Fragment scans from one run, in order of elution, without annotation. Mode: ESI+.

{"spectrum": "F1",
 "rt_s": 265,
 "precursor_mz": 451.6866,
 "mass": [175.148, 213.164, 214.989, 232.996, 244.995, 251.007, 293.020, 349.008, 367.016, 431.192, 431.684, 440.184, 440.688, 441.189],
 "ab": [0.06, 0.06, 0.08, 0.12, 0.06, 0.11, 0.09, 0.07, 0.17, 0.10, 0.08, 1.00, 0.46, 0.10]}

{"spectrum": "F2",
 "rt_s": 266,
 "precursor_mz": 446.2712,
 "mass": [103.075, 115.080, 117.091, 133.087, 147.103, 151.087, 156.072, 166.102, 177.110, 233.067, 245.186, 261.089, 408.856, 421.232],
 "ab": [0.92, 0.30, 1.00, 0.48, 0.46, 0.25, 0.76, 0.28, 0.79, 0.37, 0.43, 0.31, 0.27, 0.27]}

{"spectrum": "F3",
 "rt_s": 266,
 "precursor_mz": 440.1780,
 "mass": [103.074, 147.099, 205.001, 214.987, 232.999, 311.037, 349.001, 367.017, 409.031, 427.036, 431.185, 431.706, 432.684, 440.183],
 "ab": [0.08, 0.07, 0.05, 0.05, 0.06, 0.06, 0.06, 0.08, 0.04, 0.05, 0.18, 0.05, 0.07, 1.00]}

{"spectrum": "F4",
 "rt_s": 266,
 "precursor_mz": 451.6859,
 "mass": [84.960, 89.061, 133.083, 162.077, 189.007, 233.006, 257.095, 321.178, 405.221, 431.180, 440.186, 440.688, 441.195, 443.293],
 "ab": [0.25, 0.30, 0.42, 0.23, 0.32, 0.29, 0.24, 0.22, 0.24, 0.30, 1.00, 0.92, 0.32, 0.23]}

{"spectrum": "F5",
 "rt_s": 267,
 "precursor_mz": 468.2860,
 "mass": [89.060, 103.077, 117.090, 133.086, 147.098, 161.117, 177.113, 209.143, 297.186, 363.195, 381.943, 447.250, 452.541, 468.287],
 "ab": [0.66, 0.81, 0.78, 0.72, 1.00, 0.63, 0.70, 0.62, 0.45, 0.34, 0.32, 0.39, 0.34, 0.40]}

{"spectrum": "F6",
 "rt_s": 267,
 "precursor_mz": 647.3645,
 "mass": [133.083, 147.104, 161.121, 257.207, 267.941, 276.162, 287.148, 305.177, 487.478, 526.385, 537.806, 538.755, 583.094, 597.803],
 "ab": [1.00, 0.62, 0.55, 0.47, 0.49, 0.58, 0.64, 0.60, 0.49, 0.46, 0.46, 0.47, 0.64, 0.54]}

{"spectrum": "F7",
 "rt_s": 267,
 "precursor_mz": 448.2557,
 "mass": [103.077, 117.088, 133.084, 151.113, 177.115, 218.130, 235.150, 271.923, 323.841, 353.815, 363.208, 394.928, 418.009, 428.868],
 "ab": [1.00, 0.79, 0.47, 0.45, 0.46, 0.43, 0.43, 0.49, 0.43, 0.45, 0.65, 0.45, 0.43, 0.43]}

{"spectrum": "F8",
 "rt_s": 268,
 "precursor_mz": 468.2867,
 "mass": [117.090, 133.085, 147.099, 202.129, 249.170, 320.818, 326.833, 331.946, 333.190, 333.236, 360.909, 387.899, 423.349, 437.333],
 "ab": [1.00, 0.74, 0.69, 0.55, 0.54, 0.61, 0.47, 0.47, 0.64, 0.52, 0.58, 0.50, 0.48, 0.69]}

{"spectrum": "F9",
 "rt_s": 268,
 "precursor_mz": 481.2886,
 "mass": [103.077, 117.092, 133.089, 143.084, 147.102, 177.114, 177.193, 233.903, 296.845, 432.193, 440.499, 446.853, 473.856, 479.253],
 "ab": [1.00, 0.62, 0.62, 0.42, 0.48, 0.53, 0.43, 0.38, 0.41, 0.38, 0.40, 0.41, 0.46, 0.41]}

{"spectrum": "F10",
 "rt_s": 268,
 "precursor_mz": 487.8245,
 "mass": [89.062, 103.073, 117.094, 133.087, 147.103, 177.110, 191.127, 199.091, 224.138, 235.159, 290.184, 292.858, 368.794, 410.840],
 "ab": [0.20, 1.00, 0.46, 0.39, 0.54, 0.48, 0.30, 0.26, 0.25, 0.23, 0.26, 0.23, 0.27, 0.21]}

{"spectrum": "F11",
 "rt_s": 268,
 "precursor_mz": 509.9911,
 "mass": [89.060, 103.074, 117.090, 133.084, 147.098, 161.126, 177.112, 290.890, 395.476, 453.935, 489.123, 498.495, 507.288, 507.499],
 "ab": [0.25, 1.00, 0.17, 0.25, 0.36, 0.28, 0.24, 0.22, 0.22, 0.17, 0.17, 0.52, 0.21, 0.62]}

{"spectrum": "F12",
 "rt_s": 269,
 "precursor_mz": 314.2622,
 "mass": [85.066, 123.116, 149.058, 156.070, 173.117, 244.215, 248.236, 250.244, 260.235, 276.228, 278.245, 294.919, 296.255, 314.265],
 "ab": [0.10, 0.12, 0.23, 0.11, 0.09, 0.11, 0.37, 0.09, 0.14, 0.14, 1.00, 0.19, 0.33, 0.21]}

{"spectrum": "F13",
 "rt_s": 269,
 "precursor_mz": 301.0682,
 "mass": [104.106, 113.060, 137.057, 167.038, 260.897, 280.761, 283.173, 284.193, 287.131, 291.926, 292.049, 299.181, 301.072],
 "ab": [0.03, 0.03, 0.01, 0.04, 0.05, 0.01, 0.04, 0.01, 0.01, 0.05, 0.04, 0.02, 1.00]}

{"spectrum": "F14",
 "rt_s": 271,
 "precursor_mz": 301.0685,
 "mass": [147.080, 177.109, 202.953, 214.918, 232.857, 241.940, 283.182, 286.303, 287.199, 290.940, 295.679],
 "ab": [0.76, 0.64, 0.82, 0.60, 0.96, 1.00, 0.97, 0.41, 0.73, 0.28, 0.74]}

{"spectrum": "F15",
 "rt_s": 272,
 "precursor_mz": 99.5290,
 "mass": [79.016, 80.992, 88.020, 97.007, 97.028],
 "ab": [0.30, 0.29, 0.61, 0.32, 1.00]}

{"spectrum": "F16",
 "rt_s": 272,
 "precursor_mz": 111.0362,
 "mass": [87.002, 88.021, 98.029, 99.014, 102.030],
 "ab": [0.09, 1.00, 0.23, 0.58, 0.09]}

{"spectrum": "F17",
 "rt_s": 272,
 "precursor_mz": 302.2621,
 "mass": [157.156, 183.172, 221.919, 234.219, 236.235, 241.959, 247.225, 248.235, 264.234, 266.246, 267.253, 269.928, 283.181, 284.255],
 "ab": [0.06, 0.20, 0.08, 0.08, 0.15, 0.11, 0.07, 0.09, 0.14, 1.00, 0.24, 0.10, 0.09, 0.19]}

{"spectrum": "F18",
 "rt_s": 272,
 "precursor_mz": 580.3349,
 "mass": [89.059, 103.074, 117.092, 140.098, 147.097, 177.111, 180.105, 235.151, 395.206, 499.316, 577.833, 577.871, 578.360, 580.337],
 "ab": [0.09, 0.41, 0.12, 0.08, 0.09, 0.17, 0.08, 0.08, 0.08, 0.09, 0.11, 0.13, 0.24, 1.00]}

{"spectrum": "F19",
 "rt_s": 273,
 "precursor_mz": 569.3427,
 "mass": [103.072, 117.091, 118.095, 133.085, 147.097, 177.119, 191.126, 253.168, 315.178, 413.108, 446.761, 453.841, 500.277, 524.776],
 "ab": [1.00, 0.50, 0.32, 0.47, 0.32, 0.27, 0.32, 0.35, 0.35, 0.32, 0.27, 0.39, 0.30, 0.29]}

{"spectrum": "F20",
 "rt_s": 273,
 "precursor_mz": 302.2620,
 "mass": [183.172, 200.207, 236.236, 237.239, 248.234, 249.224, 264.231, 266.247, 267.248, 284.257],
 "ab": [0.10, 0.03, 0.17, 0.04, 0.04, 0.03, 0.07, 1.00, 0.22, 0.25]}

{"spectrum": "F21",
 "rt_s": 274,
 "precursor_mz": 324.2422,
 "mass": [166.117, 225.070, 249.174, 259.085, 280.353, 283.892, 290.133, 307.105, 309.376, 309.737],
 "ab": [0.69, 0.70, 0.97, 0.66, 0.77, 1.00, 0.67, 0.33, 0.61, 0.42]}

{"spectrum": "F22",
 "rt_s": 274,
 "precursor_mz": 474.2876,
 "mass": [89.059, 103.076, 107.065, 129.065, 192.132, 222.113, 298.203, 348.805, 387.239, 396.998, 423.022, 428.297, 430.301, 453.916],
 "ab": [0.46, 1.00, 0.49, 0.44, 0.47, 0.52, 0.45, 0.49, 0.48, 0.44, 0.44, 0.55, 0.46, 0.64]}

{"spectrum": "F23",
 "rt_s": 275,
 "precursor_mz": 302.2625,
 "mass": [95.086, 113.060, 183.179, 212.068, 236.233, 254.249, 264.235, 265.742, 266.245, 267.244, 283.026, 283.175, 284.255, 285.255],
 "ab": [0.07, 0.17, 0.08, 0.05, 0.16, 0.05, 0.18, 0.06, 1.00, 0.24, 0.05, 0.09, 0.26, 0.06]}

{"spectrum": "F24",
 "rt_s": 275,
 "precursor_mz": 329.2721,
 "mass": [84.080, 115.092, 129.100, 130.089, 131.092, 147.112, 184.178, 203.871, 238.875, 245.870, 261.893, 266.247, 267.259, 329.277],
 "ab": [0.22, 0.04, 0.04, 0.06, 0.04, 0.08, 0.04, 0.04, 0.04, 0.04, 0.04, 0.16, 0.05, 1.00]}

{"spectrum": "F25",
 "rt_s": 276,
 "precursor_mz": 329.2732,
 "mass": [84.080, 113.059, 129.101, 130.086, 130.105, 147.111, 255.896, 265.847, 266.245, 267.251, 283.276, 299.895, 310.207, 329.278],
 "ab": [0.09, 0.04, 0.03, 0.02, 0.02, 0.03, 0.01, 0.01, 0.10, 0.04, 0.01, 0.02, 0.02, 1.00]}

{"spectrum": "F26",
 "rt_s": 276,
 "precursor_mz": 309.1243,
 "mass": [94.073, 193.182, 247.063, 253.147, 260.923, 262.927, 274.890, 291.108, 293.152, 307.158, 307.188],
 "ab": [0.92, 0.83, 0.22, 0.46, 1.00, 0.87, 0.49, 0.60, 0.84, 0.82, 0.40]}

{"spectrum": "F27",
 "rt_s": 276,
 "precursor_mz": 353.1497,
 "mass": [110.076, 156.075, 188.144, 231.054, 237.103, 253.909, 286.171, 290.888, 308.909, 309.902, 329.207, 330.220, 330.941, 353.153],
 "ab": [0.10, 0.06, 0.05, 0.09, 0.05, 0.06, 0.05, 0.06, 0.08, 0.05, 0.06, 0.05, 0.04, 1.00]}

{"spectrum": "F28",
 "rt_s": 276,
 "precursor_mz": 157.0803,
 "mass": [124.982, 128.048, 157.082],
 "ab": [0.02, 0.14, 1.00]}

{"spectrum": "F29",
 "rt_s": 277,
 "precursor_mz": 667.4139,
 "mass": [171.106, 202.126, 287.119, 322.127, 352.786, 365.161, 399.349, 448.272, 452.320, 476.292, 494.857, 584.746, 664.371, 667.422],
 "ab": [0.09, 0.13, 0.07, 0.09, 0.11, 0.07, 0.08, 0.08, 0.08, 0.07, 0.08, 0.09, 0.10, 1.00]}

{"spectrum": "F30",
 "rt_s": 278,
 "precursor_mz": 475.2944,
 "mass": [89.060, 103.078, 117.090, 118.095, 133.083, 147.099, 158.095, 162.117, 177.110, 178.116, 224.127, 267.181, 279.700, 380.292],
 "ab": [0.33, 0.46, 1.00, 0.37, 0.33, 0.89, 0.21, 0.28, 0.21, 0.27, 0.24, 0.25, 0.33, 0.23]}

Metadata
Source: Homo sapiens
Acquired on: maXis
Method: C18 reverse phase, ESI positive, maXis
Material: facial skin swab
Extract: ethanol-water 1:1
Clinical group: healthy
Title: Shiseido skin samples
